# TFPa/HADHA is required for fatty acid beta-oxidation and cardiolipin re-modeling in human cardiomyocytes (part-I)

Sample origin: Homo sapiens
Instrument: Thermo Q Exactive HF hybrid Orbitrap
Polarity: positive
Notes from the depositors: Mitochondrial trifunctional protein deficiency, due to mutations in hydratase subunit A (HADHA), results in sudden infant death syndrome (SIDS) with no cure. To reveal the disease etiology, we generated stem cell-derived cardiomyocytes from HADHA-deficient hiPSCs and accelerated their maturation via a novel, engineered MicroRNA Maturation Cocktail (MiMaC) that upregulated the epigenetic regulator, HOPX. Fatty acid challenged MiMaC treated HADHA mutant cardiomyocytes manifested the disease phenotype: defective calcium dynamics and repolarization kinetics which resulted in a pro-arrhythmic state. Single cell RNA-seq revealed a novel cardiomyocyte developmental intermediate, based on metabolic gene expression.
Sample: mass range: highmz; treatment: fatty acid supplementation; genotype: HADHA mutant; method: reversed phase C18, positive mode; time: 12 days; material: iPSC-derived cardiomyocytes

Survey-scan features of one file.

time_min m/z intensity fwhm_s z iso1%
10.81 1723.516 1.3e5 5 - -
10.81 1273.037 4.4e4 5 - -
10.82 1298.049 6.3e4 5 - -
10.82 1937.485 3.6e4 6 1 73
10.83 1728.525 3.9e4 3 1 124
10.84 1921.622 2.1e5 7 - -
10.84 1946.636 9.0e4 6 1 139
10.84 1698.510 7.3e4 6 1 105
10.84 1754.539 7.2e4 4 1 110
10.84 1610.402 4.6e4 4 1 111
10.84 1816.621 1.1e5 2 - -
10.84 1781.556 8.6e4 4 - -
10.84 1325.070 4.0e4 6 - -
10.85 1636.419 3.7e4 3 - -
10.86 1637.422 3.7e4 3 - -
10.87 1839.632 3.6e5 6 1 128
10.87 1734.560 6.7e4 3 - -
10.87 1902.537 5.8e4 5 1 125
10.87 1324.066 4.9e4 5 - -
10.87 1972.652 4.2e4 9 1 155
10.87 1861.559 4.5e4 10 - -
10.89 1785.587 4.2e5 4 1 116
10.89 1874.617 2.2e5 7 1 28
10.89 1759.572 1.8e5 3 1 113
10.89 1724.526 1.3e5 9 1 118
10.89 1930.562 7.7e4 6 1 61
10.89 1733.555 6.3e4 4 - -
10.89 1928.556 5.5e4 5 - -
10.89 1727.567 5.4e4 2 - -
10.89 1781.642 4.3e4 3 1 83
10.90 1781.538 9.9e4 4 1 61
10.90 1754.532 5.8e4 4 - -
10.90 1728.587 3.8e4 4 - -
10.91 1894.658 5.1e4 1 - -
10.92 1776.561 3.2e5 5 1 111
10.92 1865.649 2.8e5 7 1 128
10.92 1811.603 2.8e5 4 1 118
10.92 1750.544 2.2e5 6 1 114
10.92 1806.562 1.3e5 5 1 108
10.92 1929.562 6.7e4 7 - -
10.92 1956.582 6.0e4 6 - -
10.92 1837.623 5.3e4 4 1 116
10.92 1771.607 4.1e4 5 1 116
10.92 1809.573 3.9e4 6 1 66
10.92 1691.547 3.8e4 4 1 128
10.92 1780.544 9.2e4 5 - -
10.92 1832.587 8.8e4 6 - -
10.92 1901.636 4.5e4 6 - -
10.93 1808.566 8.3e4 5 - -
10.94 1891.665 2.1e5 6 1 135
10.94 1858.606 4.5e4 5 1 110
10.94 1954.576 3.8e4 6 1 150
10.94 1802.576 2.3e5 6 1 113
10.94 1833.589 1.2e5 5 1 69
10.96 1922.634 4.6e5 5 1 143
10.96 1948.650 1.8e5 6 - -
10.96 1950.659 1.7e5 7 1 48
10.96 1829.595 1.4e5 6 1 56
10.96 1826.578 1.2e5 4 - -
10.96 1917.681 1.1e5 5 1 126
10.96 1880.619 7.2e4 6 - -
10.96 1351.085 3.6e4 8 - -
10.97 1949.655 2.3e5 7 - -
10.97 1827.581 1.7e5 4 1 101
10.97 1852.594 1.3e5 4 1 145
10.97 1943.698 3.7e4 5 1 134
10.99 1878.613 6.3e4 6 1 140
11.00 1974.668 5.8e4 8 1 141
11.02 1573.431 7.0e4 5 1 118
11.02 1577.427 3.7e4 6 - -
11.03 1575.430 7.3e4 5 1 78
11.04 1976.676 5.1e4 7 1 57
11.04 1572.431 4.8e4 5 - -
11.05 1881.631 5.6e4 3 - -
11.06 1856.621 4.9e4 3 1 55
11.07 1794.569 2.1e5 2 1 147
11.07 1769.553 1.0e5 2 - -
11.07 1906.641 3.8e4 7 1 108
11.07 1820.581 3.4e5 2 1 145
11.07 1830.608 9.9e4 3 - -
11.07 1248.034 4.2e4 3 1 90
11.08 1846.600 3.9e5 3 1 133
11.08 1872.618 3.8e5 3 1 119
11.08 1779.580 3.8e5 6 1 65
11.08 1899.637 3.4e5 3 1 63
11.08 1804.597 2.5e5 2 1 121
11.08 1692.523 2.4e5 4 - -
11.08 1694.530 1.6e5 4 - -
11.08 1815.637 1.0e5 2 1 124
11.08 1274.049 9.7e4 7 1 81
11.08 1841.649 9.2e4 3 1 145
11.08 1867.667 8.2e4 3 1 110
11.08 1789.622 7.6e4 1 1 107
11.08 1776.566 6.7e4 4 1 146
11.08 1782.583 5.2e4 3 1 55
11.08 1750.560 5.1e4 5 1 112
11.08 1809.595 3.9e4 3 1 74
11.09 1778.577 3.3e5 5 - -
11.09 1695.542 8.2e4 5 - -
11.09 1745.686 5.5e4 1 - -
11.09 1808.599 5.3e4 3 - -
11.09 1723.562 4.8e4 3 - -
11.09 1735.511 3.8e4 5 1 69
11.10 1693.526 2.9e5 4 - -
11.10 1687.569 1.3e5 4 1 123
11.10 1894.680 7.7e4 4 1 66
11.10 1920.695 4.2e4 5 - -
11.10 1761.533 8.2e4 5 1 79
11.11 1788.549 9.1e4 5 - -
11.11 1887.491 7.1e4 5 - -
11.11 1860.463 4.0e4 2 - -
11.11 1832.512 3.8e4 3 - -
11.11 1776.601 5.1e4 3 - -
11.12 1786.542 1.1e5 5 1 121
11.12 1888.487 8.0e4 4 1 77
11.12 1802.490 7.2e4 3 1 149
11.12 1893.680 5.5e4 5 - -
11.13 1721.549 4.5e5 5 1 34
11.13 1844.666 3.2e5 3 1 60
11.13 1828.516 1.4e5 4 1 143
11.13 1854.538 1.2e5 3 1 141
11.13 1760.530 7.3e4 5 - -
11.13 1880.557 6.0e4 4 1 179
11.13 1886.481 5.7e4 5 - -
11.13 1796.806 5.6e4 2 1 124
11.13 1770.850 5.4e4 3 1 130
11.13 1789.546 4.9e4 3 - -
11.13 1745.829 4.2e4 3 - -
11.13 1946.446 4.1e4 6 1 104
11.13 1861.468 4.1e4 4 1 104
11.13 1796.867 4.0e4 2 1 125
11.13 1907.576 4.0e4 3 - -
11.13 1971.460 3.9e4 4 1 129
11.13 1812.557 8.8e4 5 1 150
11.13 1675.517 7.8e4 3 1 44
11.13 1723.592 6.9e4 3 1 33
11.13 1838.566 5.9e4 5 1 142
11.13 1912.504 5.6e4 4 1 163
11.13 1696.576 4.6e4 3 - -
11.13 1865.575 3.9e4 4 1 62
11.13 1763.536 3.7e4 2 - -
11.13 1869.677 8.6e4 5 - -
11.14 1830.533 8.4e4 1 - -
11.14 1700.529 1.7e5 3 - -
11.14 1674.511 5.3e4 3 - -
11.14 1821.584 4.4e4 2 - -
11.14 1865.596 4.2e4 2 - -
11.15 1702.535 1.2e5 3 1 50
11.15 1908.577 3.8e4 3 1 64
11.15 1843.661 2.6e5 5 - -
11.15 1728.551 2.2e5 4 - -
11.15 1852.633 1.1e5 4 - -
11.16 1874.632 3.0e5 5 1 112
11.16 1726.544 2.8e5 3 1 121
11.16 1752.560 2.4e5 7 1 120
11.16 1701.532 1.9e5 3 - -
11.16 1804.599 1.5e5 4 - -
11.16 1300.064 1.0e5 4 1 89
11.16 1870.682 8.9e4 5 1 66
11.16 1729.554 8.9e4 3 - -
11.16 1830.609 8.8e4 4 1 116
11.16 1853.640 3.7e4 4 - -
11.17 1877.645 1.1e5 4 1 38
11.17 1563.408 6.7e4 3 - -
11.17 1977.686 3.8e4 4 - -
11.17 1326.078 3.7e4 4 - -
11.18 1562.403 5.9e4 3 - -
11.18 1876.642 2.4e5 7 - -
11.18 1590.427 7.4e4 4 - -
11.18 1564.411 4.0e4 3 1 34
11.18 1327.082 3.7e4 4 - -
11.19 1588.420 1.1e5 4 1 122
11.19 1856.631 4.6e4 3 1 114
11.19 1614.436 1.2e5 3 1 122
11.19 1354.237 7.3e4 3 1 97
11.19 1544.393 3.7e4 2 1 100
11.20 1406.268 2.2e5 3 1 105
11.20 1401.313 1.2e5 3 1 113
11.20 1640.451 7.8e4 4 - -
11.20 1642.458 6.0e4 4 1 42
11.21 1435.294 2.1e5 4 1 27
11.21 1641.455 9.1e4 5 - -
11.22 1375.298 3.1e5 3 1 103
11.22 1328.221 9.3e4 3 1 93
11.22 1324.269 4.3e4 3 - -
11.22 1378.309 5.7e4 3 - -
11.22 1410.300 5.1e4 3 1 79
11.22 1323.266 3.8e4 3 - -
11.24 1754.578 2.1e5 4 - -
11.24 1902.658 1.9e5 7 - -
11.24 1572.425 1.8e5 3 1 116
11.24 1546.409 1.7e5 3 1 111
11.24 1756.585 1.6e5 4 - -
11.24 1729.565 1.3e5 4 1 63
11.24 1647.448 1.0e5 3 1 123
11.24 1520.393 9.0e4 3 1 114
11.24 1666.467 6.3e4 5 1 114
11.24 1646.447 6.1e4 3 - -
11.24 1897.703 4.1e4 4 - -
11.24 1927.670 1.8e5 5 1 69
11.24 1702.547 4.9e4 4 1 103
11.24 1692.476 3.9e4 4 - -
11.25 1458.299 7.5e4 3 1 97
11.25 1453.344 4.0e4 3 1 99
11.26 1806.609 4.1e5 4 1 126
11.26 1780.593 4.0e5 4 1 127
11.26 1901.654 2.7e5 7 - -
11.26 1755.581 2.7e5 4 - -
11.26 1712.567 2.2e5 4 1 117
11.26 1757.589 7.2e4 4 - -
11.26 1929.677 5.9e4 5 1 37
11.26 1258.057 4.6e4 5 1 85
11.26 1922.715 4.6e4 5 1 64
11.26 1655.581 4.4e4 3 1 116
11.27 1686.551 3.0e5 4 1 116
11.27 1832.625 1.9e5 5 1 126
11.27 1660.535 1.9e5 4 1 121
11.27 1926.667 1.3e5 5 - -
11.27 1903.661 8.1e4 7 - -
11.27 1952.683 7.1e4 5 - -
11.27 1681.596 6.1e4 3 1 134
11.27 1896.700 6.1e4 4 - -
11.27 1634.520 6.1e4 3 1 114
11.27 1775.640 5.4e4 4 1 112
11.27 1739.587 5.0e4 4 1 58
11.27 1801.656 4.8e4 4 1 151
11.27 1707.613 4.4e4 3 1 116
11.27 1598.441 4.1e4 5 1 116
11.27 1232.042 3.6e4 5 - -
11.28 1953.687 9.1e4 6 - -
11.28 1763.589 4.0e4 4 1 72
11.28 1737.571 3.9e4 5 1 139
11.28 1860.650 5.8e4 4 1 48
11.29 1954.690 6.6e4 6 1 49
11.29 1858.640 8.2e4 5 1 109
11.29 1979.704 4.5e4 5 1 75
11.45 1722.468 8.1e4 4 1 92
11.45 1328.099 6.8e4 5 1 88
11.45 1834.643 6.7e4 4 1 123
11.45 1860.660 5.6e4 4 1 120
11.45 1808.628 5.5e4 5 1 130
11.46 1862.667 4.7e4 4 - -
11.46 1276.067 3.8e4 5 1 88
11.46 1215.972 3.8e4 5 - -
11.46 1302.083 7.0e4 5 - -
11.46 1721.468 6.2e4 4 - -
11.46 1804.640 4.5e4 3 - -
11.46 1810.635 4.3e4 5 - -
11.47 1826.637 4.1e5 4 1 129
11.47 1852.652 3.8e5 4 1 128
11.47 1800.621 3.3e5 4 1 124
11.47 1878.667 2.5e5 4 1 127
11.47 1774.606 1.8e5 4 1 125
11.47 1821.683 1.1e5 3 1 120
11.47 1847.698 8.9e4 4 1 135
11.47 1795.667 8.2e4 4 1 130
11.47 1303.086 6.7e4 5 1 51
11.47 1873.714 6.1e4 4 1 140
11.47 1769.651 5.3e4 3 1 112
11.47 1748.591 4.6e4 4 1 130
11.48 1904.682 1.3e5 5 1 125
11.48 1930.698 6.2e4 5 1 114
11.48 1771.661 4.1e4 3 1 34
11.48 1783.616 3.9e4 6 1 65
11.49 1644.484 1.5e5 4 1 117
11.49 1670.499 8.8e4 5 1 120
11.49 1618.468 2.5e5 3 1 119
11.49 1592.453 1.7e5 3 1 114
11.50 1621.478 6.4e4 3 - -
11.54 1574.441 4.7e4 3 1 114
11.55 1696.515 4.3e4 5 1 124
11.55 1395.196 4.2e4 1 - -
11.55 1429.341 3.8e4 1 1 140
11.56 1505.303 8.5e4 2 - -
11.56 1521.291 6.9e4 2 1 94
11.56 1464.329 4.1e4 1 - -
11.57 1523.295 4.1e4 1 - -
11.57 1504.299 1.1e5 3 - -
11.57 1495.273 3.6e5 2 1 76
11.57 1454.288 2.0e5 1 - -
11.57 1500.418 8.0e4 1 - -
11.58 1441.324 4.8e5 6 - -
11.58 1452.290 3.5e5 6 - -
11.58 1436.102 2.2e5 6 - -
11.58 1459.384 1.6e5 4 1 32
11.58 1787.639 1.3e5 1 - -
11.58 1432.192 4.9e5 2 - -
11.58 1436.143 1.7e5 2 - -
11.58 1432.034 1.5e5 1 - -
11.59 1457.370 1.9e5 3 - -
11.59 1430.369 1.2e5 5 - -
11.60 1431.090 2.9e5 5 1 103
11.60 1877.703 1.3e5 2 - -
11.62 1432.633 3.4e5 4 1 62
11.62 1458.378 3.1e5 4 - -
11.62 1551.439 2.3e5 1 - -
11.62 1797.478 2.1e5 2 - -
11.62 1788.147 1.5e5 1 - -
11.62 1572.506 1.2e5 3 - -
11.62 1500.294 1.2e5 3 - -
11.62 1546.488 7.6e4 3 - -
11.64 1432.193 3.5e5 1 1 65
11.64 1578.465 2.1e5 3 - -
11.64 1420.339 1.1e5 2 - -
11.64 1552.448 9.5e4 3 - -
11.65 1453.293 3.8e5 5 - -
11.65 1494.268 3.2e5 4 - -
11.65 1496.275 3.0e5 3 1 64
11.65 1576.459 2.8e5 4 1 109
11.65 1796.482 1.7e5 3 - -
11.65 1550.440 1.6e5 3 - -
11.65 1504.300 1.3e5 1 - -
11.65 1798.482 1.3e5 1 1 86
11.65 1438.529 1.1e5 1 - -
11.65 1455.289 9.3e4 2 - -
11.65 1405.341 2.2e5 2 1 113
11.65 1421.351 4.1e4 2 - -
11.66 1506.307 7.1e4 1 - -
11.67 1429.340 5.1e4 2 - -
11.67 1579.467 4.7e4 2 - -
11.67 1483.393 1.2e5 2 1 91
11.67 1488.344 1.1e5 3 1 120
11.67 1410.301 1.0e5 2 1 100
11.67 1522.300 7.6e4 3 - -
11.67 1603.479 6.2e4 2 1 34
11.67 1462.330 5.2e4 2 1 90
11.67 1231.056 3.8e4 1 1 71
11.74 1450.331 1.9e5 4 1 106
11.74 1445.375 7.4e4 5 1 114
11.75 1452.344 1.0e5 5 - -
11.75 1447.383 4.8e4 5 - -
11.76 1672.517 6.7e4 3 1 127
11.76 1453.349 4.7e4 5 - -
11.76 1698.533 4.6e4 4 1 125
11.78 1675.533 3.8e4 4 - -
11.78 1937.742 3.9e4 3 - -
11.79 1908.716 9.2e4 3 1 126
11.79 1934.731 8.6e4 3 1 140
11.79 1882.700 6.0e4 3 1 130
11.79 1960.746 5.3e4 3 1 142
11.79 1356.131 4.6e4 4 - -
11.79 1869.509 4.2e4 3 1 147
11.80 1871.508 6.0e4 3 1 79
11.80 1357.134 4.0e4 5 - -
11.82 1491.238 7.2e4 3 1 116
11.82 1518.260 4.4e4 3 1 60
11.84 1493.246 4.5e4 3 - -
11.84 1517.255 3.9e4 3 - -
11.87 1212.991 4.7e4 3 1 85
11.91 1464.346 1.1e5 3 1 109
11.91 1518.395 8.0e4 2 - -
11.91 1460.398 6.4e4 3 - -
11.93 1519.399 9.1e4 2 1 61
11.93 1283.070 4.6e5 2 1 91
11.93 1487.425 3.0e5 2 1 118
11.93 1288.024 2.7e5 2 1 95
11.93 1459.394 6.0e4 3 - -
11.93 1513.441 4.7e4 2 1 128
11.93 1353.145 3.6e4 2 1 103
11.93 1479.282 4.4e4 4 1 116
11.94 1466.362 2.1e5 2 1 95
11.94 1461.407 1.1e5 2 1 91
11.95 1440.346 4.4e4 2 1 87
11.98 1489.223 1.4e5 2 1 100
11.98 1515.238 7.6e4 2 1 114
11.99 1463.207 6.4e4 2 1 101
11.99 1494.171 4.5e4 2 1 117
11.99 1241.023 1.0e5 2 1 93
12.06 1286.008 3.6e5 2 1 99
12.06 1351.133 2.8e5 2 1 102
12.06 1365.149 1.0e5 2 1 104
12.06 1264.029 4.9e4 2 1 96
12.06 1517.253 4.8e4 2 1 107
12.06 1224.930 3.8e4 13 1 101
12.06 1201.084 3.8e4 2 1 49
12.06 1308.065 3.6e4 2 1 104
12.07 1203.083 5.4e4 4 1 94
12.07 1547.346 3.8e4 3 1 113
12.08 1548.443 8.5e4 2 1 121
12.08 1543.488 7.3e4 2 1 114
12.09 1522.426 3.8e4 2 1 118
12.14 1261.174 7.9e4 2 1 101
12.15 1205.093 5.1e4 2 - -
12.15 1233.142 4.1e4 2 1 93
12.16 1268.139 4.0e5 2 1 102
12.16 1326.101 1.5e5 2 1 102
12.16 1246.161 1.1e5 2 1 97
12.16 1291.208 6.3e4 2 1 56
12.16 1333.266 5.4e4 2 1 104
12.16 1284.116 5.4e4 2 1 98
12.16 1384.058 5.2e4 1 1 90
12.16 1290.199 4.9e4 2 - -
12.16 1444.019 4.8e4 1 1 78
12.16 1347.282 4.1e4 2 1 121
12.16 1206.099 3.6e4 3 1 46
12.21 1329.237 2.9e5 2 1 101
12.21 1345.230 1.1e5 2 1 105
12.21 1358.261 9.1e4 2 - -
12.21 1421.178 8.4e4 2 1 122
12.21 1387.314 7.8e4 2 1 105
